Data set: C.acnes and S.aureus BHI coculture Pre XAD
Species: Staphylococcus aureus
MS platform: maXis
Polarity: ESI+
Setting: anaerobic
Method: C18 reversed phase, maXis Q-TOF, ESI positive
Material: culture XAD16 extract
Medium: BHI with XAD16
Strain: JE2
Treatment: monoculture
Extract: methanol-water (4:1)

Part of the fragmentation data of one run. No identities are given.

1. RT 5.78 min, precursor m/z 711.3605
698.383/141;
673.337/225;
617.331/101;
599.318/139;
429.216/189;
428.213/1000;
331.161/234;
323.171/193;
229.154/110;
226.119/97

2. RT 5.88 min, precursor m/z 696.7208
638.348/116;
584.323/122;
583.323/288;
473.278/197;
455.267/180;
342.180/140;
246.115/90;
245.113/1000;
229.155/90;
201.123/156

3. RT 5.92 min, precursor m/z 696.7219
583.325/344;
455.265/159;
342.183/167;
267.134/132;
246.113/146;
245.114/1000;
244.130/163;
229.153/332;
217.121/188;
201.125/171

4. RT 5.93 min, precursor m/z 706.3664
609.340/142;
594.325/152;
574.287/83;
412.228/85;
411.223/389;
383.230/234;
365.219/233;
337.223/208;
231.116/120;
230.114/1000

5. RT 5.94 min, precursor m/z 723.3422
647.308/88;
534.220/194;
441.254/106;
440.251/445;
439.292/180;
360.140/136;
289.103/196;
230.157/92;
229.154/1000;
212.102/251

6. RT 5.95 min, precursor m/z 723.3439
720.361/79;
534.218/185;
441.252/75;
440.249/260;
439.294/122;
360.141/157;
289.103/132;
230.158/156;
229.154/1000;
212.102/221

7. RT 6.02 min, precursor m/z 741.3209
496.181/174;
381.156/344;
353.162/186;
244.133/158;
244.094/155;
230.115/176;
229.154/377;
212.103/194;
195.076/1000;
167.081/767

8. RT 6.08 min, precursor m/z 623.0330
623.033/1000;
558.016/303;
541.009/108;
540.005/989;
477.989/314;
475.994/197;
455.988/168;
415.971/131;
413.976/120;
393.971/186

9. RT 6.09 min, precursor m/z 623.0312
623.033/1000;
558.016/337;
541.008/113;
540.005/947;
477.989/393;
475.994/226;
455.988/190;
415.972/131;
413.976/126;
393.971/203

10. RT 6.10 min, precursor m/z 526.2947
472.291/86;
455.263/238;
427.270/95;
358.214/113;
342.181/376;
245.113/1000;
225.159/150;
217.133/97;
197.163/332;
120.081/120

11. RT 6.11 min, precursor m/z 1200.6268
790.414/111;
629.351/78;
628.358/257;
627.351/696;
575.287/67;
574.288/161;
411.224/196;
384.230/276;
383.229/1000;
229.154/183

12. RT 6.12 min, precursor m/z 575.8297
456.269/269;
455.266/489;
344.181/1000;
342.182/503;
245.129/330;
229.117/327;
227.102/791;
225.160/331;
199.106/402;
197.164/569

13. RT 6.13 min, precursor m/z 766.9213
607.344/402;
584.326/256;
583.323/639;
509.279/290;
508.276/1000;
480.280/227;
409.207/698;
381.212/274;
344.181/929;
227.102/238

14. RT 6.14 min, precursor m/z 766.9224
607.344/374;
584.325/234;
583.323/775;
509.280/249;
508.276/1000;
480.281/223;
409.208/796;
381.213/319;
344.181/948;
227.102/299

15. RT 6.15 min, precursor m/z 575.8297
455.265/686;
344.180/1000;
342.181/697;
326.207/623;
229.155/504;
227.106/715;
225.160/371;
199.109/610;
197.166/707;
133.086/434

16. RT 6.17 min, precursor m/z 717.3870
607.345/132;
584.324/120;
583.323/457;
509.277/139;
508.276/396;
409.207/426;
381.212/217;
342.181/120;
310.140/127;
245.112/1000

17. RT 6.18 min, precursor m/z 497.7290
478.187/331;
359.119/556;
261.123/322;
260.088/520;
244.095/448;
233.129/691;
229.155/595;
136.074/660;
133.087/280;
116.071/1000

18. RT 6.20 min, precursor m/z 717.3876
607.342/156;
584.325/147;
583.321/409;
509.280/115;
508.274/396;
455.264/117;
409.207/449;
381.212/193;
310.137/146;
245.113/1000

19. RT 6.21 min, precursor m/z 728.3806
607.339/171;
583.320/186;
509.279/261;
508.277/708;
480.276/203;
409.208/759;
381.215/443;
310.140/201;
245.113/1000;
229.154/654

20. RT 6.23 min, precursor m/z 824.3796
562.215/273;
534.221/216;
492.177/145;
491.178/541;
473.168/222;
441.252/139;
440.250/567;
230.158/143;
229.154/1000;
212.103/217

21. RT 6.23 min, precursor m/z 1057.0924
829.428/72;
828.431/165;
827.428/363;
638.352/66;
584.324/114;
583.324/365;
373.174/142;
344.182/67;
246.116/138;
245.112/1000

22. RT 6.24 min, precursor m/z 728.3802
508.276/281;
440.253/190;
409.209/316;
344.184/150;
305.099/175;
245.113/693;
244.128/293;
230.159/152;
229.155/1000;
169.134/216

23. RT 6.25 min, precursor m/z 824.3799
647.304/120;
562.213/311;
534.219/254;
492.180/144;
491.175/555;
473.166/166;
440.249/516;
230.157/125;
229.154/1000;
212.103/236

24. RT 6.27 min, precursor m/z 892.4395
644.329/204;
643.328/834;
496.276/258;
397.208/558;
369.214/305;
284.123/434;
250.118/712;
245.112/214;
229.152/203;
222.123/1000

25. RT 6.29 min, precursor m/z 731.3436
534.219/130;
440.249/337;
376.136/168;
305.094/188;
245.114/193;
230.158/130;
230.114/131;
229.153/1000;
227.104/120;
212.103/200

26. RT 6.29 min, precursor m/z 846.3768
844.514/295;
843.496/485;
671.337/270;
670.347/586;
452.180/486;
245.112/1000;
234.109/483;
230.112/396;
229.154/387;
217.079/267

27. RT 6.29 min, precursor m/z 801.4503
799.498/198;
638.348/86;
412.181/87;
361.194/161;
360.193/1000;
263.138/222;
244.129/88;
229.153/149;
215.143/74;
197.124/75

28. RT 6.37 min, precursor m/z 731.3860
583.320/376;
537.280/150;
536.268/279;
437.203/347;
344.184/242;
245.114/1000;
230.113/155;
229.154/327;
169.133/137;
133.085/169

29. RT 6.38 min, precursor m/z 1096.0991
949.483/97;
948.474/171;
926.501/194;
848.451/144;
638.350/98;
583.318/196;
345.189/317;
344.180/1000;
245.113/217;
227.103/132

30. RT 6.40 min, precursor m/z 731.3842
583.323/327;
536.275/262;
437.203/252;
406.193/421;
384.214/226;
344.186/205;
267.134/245;
245.114/1000;
229.154/536;
133.087/295

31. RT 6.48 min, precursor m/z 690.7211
584.326/168;
583.317/285;
456.272/196;
406.190/209;
245.112/1000;
229.154/588;
217.134/188;
191.128/174;
177.113/428;
133.085/583

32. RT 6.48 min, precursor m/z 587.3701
558.022/186;
326.206/260;
259.121/414;
231.123/314;
211.141/246;
199.094/206;
191.129/239;
183.148/493;
177.113/406;
133.086/1000

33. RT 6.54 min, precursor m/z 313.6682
301.127/163;
275.140/57;
274.140/192;
273.135/1000;
255.126/69;
207.055/43;
206.055/322;
205.072/61;
178.062/97;
116.071/173

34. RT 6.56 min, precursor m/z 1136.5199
1136.524/1000;
1038.532/288;
924.414/447;
923.416/807;
826.440/270;
825.434/575;
709.384/270;
610.319/271;
496.277/260;
397.208/630

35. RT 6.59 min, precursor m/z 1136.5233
1136.517/1000;
1038.550/218;
924.415/287;
923.414/698;
825.437/418;
709.388/190;
625.313/170;
610.319/210;
496.282/305;
397.208/314

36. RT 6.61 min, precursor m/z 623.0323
623.031/1000;
558.016/347;
540.005/992;
477.987/399;
475.992/224;
455.987/201;
415.971/181;
413.974/143;
393.969/223;
273.134/152

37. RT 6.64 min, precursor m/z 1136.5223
1136.522/1000;
1038.544/262;
924.416/415;
923.412/907;
826.437/230;
825.433/414;
709.389/254;
610.322/221;
496.276/269;
397.206/377

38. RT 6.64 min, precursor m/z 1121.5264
1121.528/1000;
1105.505/71;
1104.509/64;
596.331/39;
595.331/65;
594.324/85;
583.318/50;
365.220/120;
344.180/32;
337.226/46

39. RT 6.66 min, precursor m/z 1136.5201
1136.520/914;
1038.546/289;
924.418/457;
923.413/1000;
826.436/267;
825.435/540;
709.387/251;
610.319/249;
496.277/294;
397.208/416

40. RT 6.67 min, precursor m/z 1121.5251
1121.530/1000;
1105.514/61;
1104.504/76;
926.497/56;
781.459/84;
583.327/104;
365.216/51;
326.203/49;
245.115/112;
230.115/76

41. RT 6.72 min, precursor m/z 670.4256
235.153/161;
221.139/195;
191.129/281;
177.112/915;
147.101/191;
146.092/187;
133.085/1000;
131.087/157;
129.090/178;
102.068/165

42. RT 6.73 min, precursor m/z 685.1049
229.155/129;
221.137/172;
191.129/167;
180.105/167;
177.112/694;
147.101/163;
146.094/156;
133.086/1000;
131.088/132;
129.092/158

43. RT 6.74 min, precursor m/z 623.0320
623.032/987;
558.017/362;
540.006/1000;
477.989/412;
475.995/224;
455.987/187;
415.971/142;
413.975/142;
393.970/219;
331.954/147

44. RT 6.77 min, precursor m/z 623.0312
623.031/1000;
558.016/378;
541.007/139;
540.004/948;
477.990/387;
475.991/222;
455.987/173;
415.973/129;
393.971/213;
133.086/167

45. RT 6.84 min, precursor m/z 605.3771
199.095/155;
191.127/232;
177.113/601;
173.100/140;
147.100/217;
146.094/124;
133.086/1000;
129.094/150;
124.081/129;
101.061/123

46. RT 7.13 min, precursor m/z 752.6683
474.166/623;
248.107/326;
244.091/451;
231.081/655;
201.122/468;
191.128/362;
177.112/915;
147.100/330;
133.085/1000;
131.090/268

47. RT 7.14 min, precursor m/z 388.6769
366.165/77;
340.154/137;
225.121/208;
204.105/89;
203.103/1000;
197.128/803;
187.074/63;
185.091/156;
159.078/165;
136.075/622

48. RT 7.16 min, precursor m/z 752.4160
474.163/564;
284.161/356;
248.105/375;
244.092/380;
231.079/754;
201.121/472;
191.128/329;
187.144/281;
177.112/970;
133.085/1000

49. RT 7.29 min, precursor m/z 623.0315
623.032/952;
558.018/322;
540.006/1000;
477.989/387;
475.995/214;
455.988/209;
415.973/140;
413.976/166;
393.970/207;
133.086/149

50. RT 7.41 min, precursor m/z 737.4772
235.155/243;
229.156/158;
221.138/192;
191.129/375;
177.113/565;
175.097/148;
173.118/160;
147.101/321;
133.085/1000;
129.090/204

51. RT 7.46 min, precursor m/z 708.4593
221.139/157;
191.127/249;
180.106/162;
177.113/710;
173.117/246;
161.117/169;
147.103/285;
133.087/1000;
129.092/289;
101.061/140

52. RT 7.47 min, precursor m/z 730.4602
245.123/241;
235.154/228;
221.136/185;
208.117/204;
191.127/559;
177.112/674;
175.113/206;
147.101/515;
133.087/1000;
129.091/289

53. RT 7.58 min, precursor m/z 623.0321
623.029/1000;
558.016/334;
541.007/103;
540.004/938;
477.988/389;
475.992/180;
455.987/170;
415.971/128;
413.975/148;
393.970/206

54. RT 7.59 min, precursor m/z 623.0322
623.032/977;
558.018/297;
540.005/1000;
477.990/363;
475.995/211;
455.988/167;
415.971/151;
413.977/170;
393.971/206;
331.953/130

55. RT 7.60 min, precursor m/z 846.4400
437.193/1000;
416.220/93;
415.212/465;
282.139/50;
281.138/209;
147.064/49;
135.080/382;
133.089/57;
120.090/64;
119.086/756

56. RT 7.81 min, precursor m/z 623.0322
623.030/877;
558.017/370;
540.005/1000;
477.988/419;
475.993/242;
455.988/233;
415.972/135;
413.976/141;
393.971/240;
331.954/132

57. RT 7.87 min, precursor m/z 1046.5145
1046.518/1000;
798.357/66;
530.251/67;
430.269/74;
376.182/88;
340.173/51;
246.117/54;
245.116/92;
244.139/89;
229.153/70

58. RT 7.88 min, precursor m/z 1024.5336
652.365/892;
583.319/468;
540.290/489;
539.286/806;
511.291/512;
393.225/292;
392.217/1000;
373.168/375;
295.166/849;
245.114/665

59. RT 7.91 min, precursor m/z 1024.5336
652.371/659;
584.322/276;
583.326/629;
540.290/388;
539.289/1000;
511.292/571;
392.218/953;
355.162/389;
295.165/889;
245.113/921

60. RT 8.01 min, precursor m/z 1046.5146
1046.510/1000;
583.318/86;
534.259/38;
437.164/40;
297.202/47;
296.167/45;
274.090/40;
245.113/105;
244.129/39;
216.143/41

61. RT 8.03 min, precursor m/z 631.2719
631.270/95;
571.249/71;
276.118/115;
258.107/199;
241.081/146;
230.097/135;
229.097/1000;
220.150/83;
184.075/278;
183.092/119

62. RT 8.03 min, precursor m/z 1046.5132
1046.511/1000;
811.296/60;
619.313/72;
609.279/53;
583.333/62;
473.267/63;
440.133/65;
415.231/67;
342.180/57;
140.071/53

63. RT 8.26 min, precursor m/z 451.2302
451.232/1000;
414.302/78;
405.186/85;
390.180/79;
294.156/81;
222.147/131;
185.092/84;
120.081/80;
110.076/91;
105.069/89

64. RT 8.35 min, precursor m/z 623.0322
623.032/1000;
558.015/339;
541.007/137;
540.006/998;
477.989/384;
475.993/236;
455.986/217;
415.972/138;
413.976/172;
393.969/208

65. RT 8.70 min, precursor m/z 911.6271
911.621/1000;
423.301/59;
360.130/54;
358.187/50;
245.118/53;
244.136/60;
229.160/57;
194.113/49;
162.096/59;
140.069/54

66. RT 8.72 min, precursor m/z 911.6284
911.628/1000;
669.211/33;
635.185/32;
357.111/47;
318.146/38;
300.118/36;
299.251/35;
270.146/47;
242.920/32;
229.154/38

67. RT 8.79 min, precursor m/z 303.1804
303.176/78;
237.100/176;
221.104/102;
212.242/78;
208.061/62;
171.013/1000;
156.019/81;
155.017/296;
121.012/81;
107.087/89

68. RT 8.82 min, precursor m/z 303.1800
256.135/87;
237.101/70;
172.013/254;
171.013/1000;
157.001/127;
155.017/352;
137.012/147;
123.117/87;
122.995/71;
119.053/77

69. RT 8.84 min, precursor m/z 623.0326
623.031/1000;
558.015/330;
541.008/121;
540.004/965;
477.988/403;
475.994/207;
455.985/169;
413.977/152;
393.969/204;
331.954/140

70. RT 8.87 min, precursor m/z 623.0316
623.033/873;
558.017/366;
540.006/1000;
477.990/398;
475.993/204;
455.986/225;
415.971/135;
413.978/144;
393.970/246;
331.953/136

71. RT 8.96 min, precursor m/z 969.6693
969.670/1000;
967.657/63;
569.231/33;
329.192/30;
326.210/37;
288.103/31;
252.937/32;
245.140/37;
177.114/60;
132.986/30

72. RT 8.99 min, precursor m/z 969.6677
969.669/1000;
967.660/112;
967.357/47;
965.505/54;
507.210/41;
445.954/42;
307.139/38;
229.154/44;
174.047/38;
115.072/56

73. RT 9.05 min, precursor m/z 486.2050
444.352/69;
371.131/106;
370.130/219;
369.123/1000;
342.187/47;
293.123/62;
261.061/69;
197.108/59;
135.117/51;
116.068/103

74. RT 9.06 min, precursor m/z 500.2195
370.127/107;
369.124/1000;
279.076/56;
265.097/54;
262.073/67;
166.074/73;
165.087/52;
132.100/109;
113.074/54;
105.072/59

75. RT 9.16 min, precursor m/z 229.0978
229.097/158;
185.123/47;
184.095/122;
183.092/1000;
149.077/67;
148.088/223;
146.067/61;
132.050/53;
123.088/41;
107.062/104

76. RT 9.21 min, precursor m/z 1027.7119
1027.706/1000;
1025.678/51;
827.422/36;
781.476/29;
653.480/29;
583.326/39;
316.995/27;
301.145/26;
176.134/60;
117.092/27

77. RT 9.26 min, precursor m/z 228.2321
228.230/563;
200.101/40;
189.111/42;
184.094/113;
183.092/1000;
172.089/39;
155.056/70;
148.088/141;
107.059/37;
102.092/71

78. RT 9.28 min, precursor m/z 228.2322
228.233/435;
189.117/47;
184.209/54;
184.094/117;
183.091/1000;
148.086/280;
146.062/73;
142.063/57;
116.106/54;
102.092/96

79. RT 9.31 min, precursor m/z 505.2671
505.261/32;
218.130/48;
162.068/51;
138.049/336;
137.055/81;
136.052/1000;
124.113/231;
123.117/70

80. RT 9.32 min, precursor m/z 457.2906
457.294/1000;
396.202/64;
292.138/74;
291.135/67;
290.136/78;
255.175/74;
227.039/73;
213.057/63;
165.088/239;
98.107/68

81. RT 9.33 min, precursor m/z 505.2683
505.271/70;
461.273/98;
448.320/35;
336.178/78;
294.165/57;
276.164/41;
143.087/34;
138.049/175;
136.052/1000;
124.112/152

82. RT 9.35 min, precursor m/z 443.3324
443.332/1000;
344.131/33;
310.117/71;
282.139/28;
266.125/84;
213.067/33;
185.071/117;
176.161/30;
163.146/36;
127.124/28

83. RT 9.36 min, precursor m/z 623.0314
623.033/952;
558.018/347;
541.011/144;
540.006/1000;
477.990/415;
475.992/212;
455.987/218;
415.973/167;
413.977/135;
393.970/217

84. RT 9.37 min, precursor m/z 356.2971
315.145/368;
312.092/393;
189.132/456;
150.129/435;
133.066/1000;
131.007/355;
129.102/351;
119.053/686;
111.120/414;
96.996/460

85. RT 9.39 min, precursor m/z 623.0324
623.031/954;
558.016/348;
541.009/127;
540.006/1000;
477.989/425;
475.994/242;
455.987/210;
415.972/140;
413.976/147;
393.971/241

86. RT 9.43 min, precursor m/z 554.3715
554.372/1000;
551.621/141;
448.291/144;
447.294/122;
389.254/195;
313.200/112;
282.281/204;
277.175/132;
233.175/224;
117.089/126

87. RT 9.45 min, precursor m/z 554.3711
554.373/1000;
552.290/92;
551.633/76;
429.283/92;
389.249/344;
331.213/120;
255.154/86;
233.174/243;
229.153/86;
117.091/76

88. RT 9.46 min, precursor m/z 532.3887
532.392/1000;
491.274/168;
489.258/249;
446.247/156;
421.175/151;
173.133/214;
157.129/152;
131.087/145;
118.088/162;
115.070/160

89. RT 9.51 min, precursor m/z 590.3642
590.365/1000;
588.555/391;
587.547/791;
530.341/260;
418.217/200;
310.312/175;
280.154/304;
262.150/215;
234.145/265;
216.139/177

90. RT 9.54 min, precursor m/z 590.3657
590.370/1000;
588.555/415;
588.357/156;
587.549/468;
530.343/402;
418.220/214;
280.156/350;
262.148/136;
234.149/221;
216.135/126

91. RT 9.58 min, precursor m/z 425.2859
425.287/1000;
423.282/23;
325.329/29;
324.327/113;
232.999/15;
229.003/27;
197.087/16;
149.135/19;
133.095/16;
97.098/14

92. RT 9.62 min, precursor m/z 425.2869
425.286/1000;
423.283/44;
324.324/286;
281.072/58;
250.068/46;
232.989/53;
213.002/50;
179.045/49;
151.048/50;
120.080/50

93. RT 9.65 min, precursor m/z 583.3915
583.393/1000;
558.015/210;
521.392/85;
447.296/144;
422.260/99;
421.256/167;
325.210/94;
313.203/80;
175.133/92;
117.091/81

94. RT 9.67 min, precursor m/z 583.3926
583.393/1000;
558.020/245;
505.336/83;
447.293/84;
421.255/141;
389.252/143;
331.208/78;
307.201/82;
233.178/106;
175.134/112

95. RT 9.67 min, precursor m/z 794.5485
664.456/319;
663.453/689;
608.393/407;
607.392/958;
552.331/378;
551.328/1000;
496.268/243;
495.266/827;
439.204/126;
132.102/250

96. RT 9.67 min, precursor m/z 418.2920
418.291/1000;
382.290/75;
381.282/302;
336.230/121;
306.166/241;
291.168/139;
174.974/126;
171.014/94;
130.073/81;
109.104/73

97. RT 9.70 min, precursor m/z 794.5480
664.454/309;
663.453/612;
609.399/114;
608.393/341;
607.390/842;
552.328/317;
551.327/1000;
496.267/238;
495.265/745;
132.102/187

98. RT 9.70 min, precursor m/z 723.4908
686.439/241;
685.435/1000;
663.452/193;
608.393/144;
607.391/346;
552.331/163;
551.328/429;
496.269/128;
495.265/422;
439.202/91

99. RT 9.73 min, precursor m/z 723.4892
686.440/244;
685.436/1000;
664.458/85;
663.455/203;
608.396/162;
607.391/369;
552.332/184;
551.329/483;
496.270/140;
495.266/480

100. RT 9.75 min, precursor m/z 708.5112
664.451/191;
663.456/360;
608.395/413;
607.394/671;
552.335/264;
551.328/941;
496.268/219;
495.266/1000;
439.201/180;
244.131/201
